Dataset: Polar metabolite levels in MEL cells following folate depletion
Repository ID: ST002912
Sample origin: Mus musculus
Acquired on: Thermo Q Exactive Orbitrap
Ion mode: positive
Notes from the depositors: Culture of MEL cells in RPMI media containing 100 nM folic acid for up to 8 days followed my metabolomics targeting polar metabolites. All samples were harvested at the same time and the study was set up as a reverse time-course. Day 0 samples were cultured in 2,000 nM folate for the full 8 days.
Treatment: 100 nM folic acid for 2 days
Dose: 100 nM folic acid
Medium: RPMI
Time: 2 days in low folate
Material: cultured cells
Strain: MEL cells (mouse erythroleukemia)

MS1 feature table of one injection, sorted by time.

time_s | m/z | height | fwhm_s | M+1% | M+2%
157 | 286.117 | 2.3e5 | 48 | - | -
157 | 334.295 | 1.3e5 | 31 | - | -
157 | 250.051 | 8.2e4 | 13 | - | -
157 | 267.206 | 7.9e4 | 6 | - | -
157 | 328.248 | 7.7e4 | 4 | - | -
157 | 301.284 | 6.4e4 | 6 | - | -
157 | 340.212 | 6.1e4 | 4 | - | -
158 | 245.149 | 1.0e5 | 6 | - | -
158 | 402.357 | 6.4e4 | 12 | - | -
160 | 133.086 | 1.5e5 | 16 | - | -
160 | 184.133 | 8.9e4 | 25 | - | -
160 | 314.148 | 8.3e4 | 104 | - | -
160 | 292.175 | 7.9e4 | 4 | - | -
160 | 251.981 | 7.2e4 | 3 | - | -
161 | 89.060 | 2.5e5 | 15 | - | -
161 | 312.326 | 1.5e5 | 34 | - | -
161 | 214.253 | 1.3e5 | 26 | - | -
161 | 816.640 | 1.1e5 | 9 | - | -
161 | 842.660 | 9.3e4 | 6 | - | -
161 | 155.107 | 8.1e4 | 10 | - | -
161 | 211.180 | 7.6e4 | 13 | - | -
161 | 389.239 | 6.9e4 | 4 | - | -
161 | 368.425 | 6.1e4 | 31 | - | -
161 | 294.122 | 6.0e4 | 4 | - | -
163 | 228.048 | 2.0e5 | 20 | - | -
163 | 758.603 | 1.5e5 | 13 | - | -
163 | 305.303 | 1.4e5 | 36 | - | -
163 | 110.024 | 1.3e5 | 16 | - | -
163 | 173.078 | 1.1e5 | 9 | - | -
163 | 837.617 | 8.1e4 | 10 | - | -
163 | 155.118 | 7.1e4 | 7 | - | -
163 | 129.102 | 6.8e4 | 9 | - | -
163 | 79.841 | 6.2e4 | 7 | - | -
164 | 74.060 | 2.3e5 | 12 | - | -
164 | 100.076 | 2.1e5 | 38 | - | -
164 | 206.139 | 1.7e5 | 18 | - | -
164 | 223.092 | 1.4e5 | 16 | - | -
164 | 145.097 | 1.0e5 | 16 | - | -
164 | 348.326 | 8.8e4 | 36 | - | -
164 | 125.082 | 8.6e4 | 6 | - | -
164 | 223.118 | 8.3e4 | 12 | - | -
164 | 173.128 | 7.6e4 | 13 | - | -
164 | 310.310 | 7.6e4 | 9 | - | -
165 | 131.081 | 4.3e5 | 15 | - | -
165 | 162.058 | 3.2e5 | 23 | - | -
165 | 70.065 | 1.7e5 | 25 | - | -
165 | 176.139 | 1.5e5 | 12 | - | -
165 | 259.238 | 1.5e5 | 171 | - | -
165 | 131.162 | 9.5e4 | 86 | - | -
165 | 98.096 | 8.2e4 | 7 | - | -
165 | 180.102 | 7.9e4 | 22 | - | -
165 | 284.331 | 7.7e4 | 50 | - | -
165 | 279.137 | 6.8e4 | 6 | - | -
165 | 358.222 | 6.4e4 | 12 | - | -
166 | 309.086 | 1.5e5 | 19 | 9 | -
167 | 208.118 | 1.3e5 | 20 | - | -
167 | 208.064 | 1.1e5 | 23 | - | -
167 | 240.143 | 9.9e4 | 22 | - | -
167 | 156.138 | 8.2e4 | 16 | - | -
167 | 184.074 | 7.3e4 | 16 | - | -
167 | 201.069 | 6.1e4 | 7 | - | -
168 | 296.099 | 6.0e5 | 17 | 14 | -
168 | 253.191 | 5.5e5 | 22 | - | -
168 | 728.556 | 9.8e4 | 10 | - | -
168 | 253.128 | 9.7e4 | 19 | - | -
168 | 217.155 | 9.4e4 | 26 | - | -
168 | 397.378 | 7.9e4 | 93 | - | -
168 | 258.170 | 7.9e4 | 18 | - | -
168 | 298.347 | 6.9e4 | 4 | - | -
170 | 308.134 | 2.6e5 | 13 | 5 | -
170 | 272.294 | 1.1e5 | 31 | - | -
170 | 116.071 | 1.0e5 | 28 | - | -
170 | 355.097 | 9.7e4 | 13 | - | -
170 | 112.076 | 9.4e4 | 18 | - | -
170 | 305.243 | 7.9e4 | 18 | - | -
170 | 125.107 | 7.8e4 | 13 | - | -
170 | 257.152 | 7.6e4 | 3 | - | -
170 | 255.086 | 7.5e4 | 6 | - | -
170 | 142.086 | 7.3e4 | 7 | - | -
170 | 336.165 | 1.8e5 | 16 | 10 | -
171 | 206.066 | 7.5e5 | 13 | - | -
171 | 217.107 | 4.3e5 | 39 | - | -
171 | 208.154 | 1.6e5 | 18 | - | -
171 | 254.194 | 9.4e4 | 16 | - | -
171 | 273.097 | 9.2e4 | 16 | - | -
171 | 533.385 | 9.1e4 | 4 | - | -
171 | 81.506 | 8.6e4 | 6 | - | -
171 | 204.087 | 8.4e4 | 12 | - | -
171 | 187.108 | 7.5e4 | 12 | - | -
172 | 279.206 | 9.5e4 | 31 | - | -
173 | 304.299 | 5.3e5 | 43 | - | -
173 | 198.112 | 8.6e4 | 23 | - | -
173 | 731.605 | 8.2e4 | 15 | - | -
174 | 664.460 | 1.5e5 | 230 | - | -
174 | 284.294 | 6.7e4 | 6 | - | -
174 | 794.565 | 6.0e4 | 6 | - | -
176 | 235.117 | 3.0e5 | 42 | - | -
176 | 157.097 | 1.2e5 | 22 | - | -
176 | 155.081 | 8.0e4 | 15 | - | -
176 | 275.233 | 7.4e4 | 10 | - | -
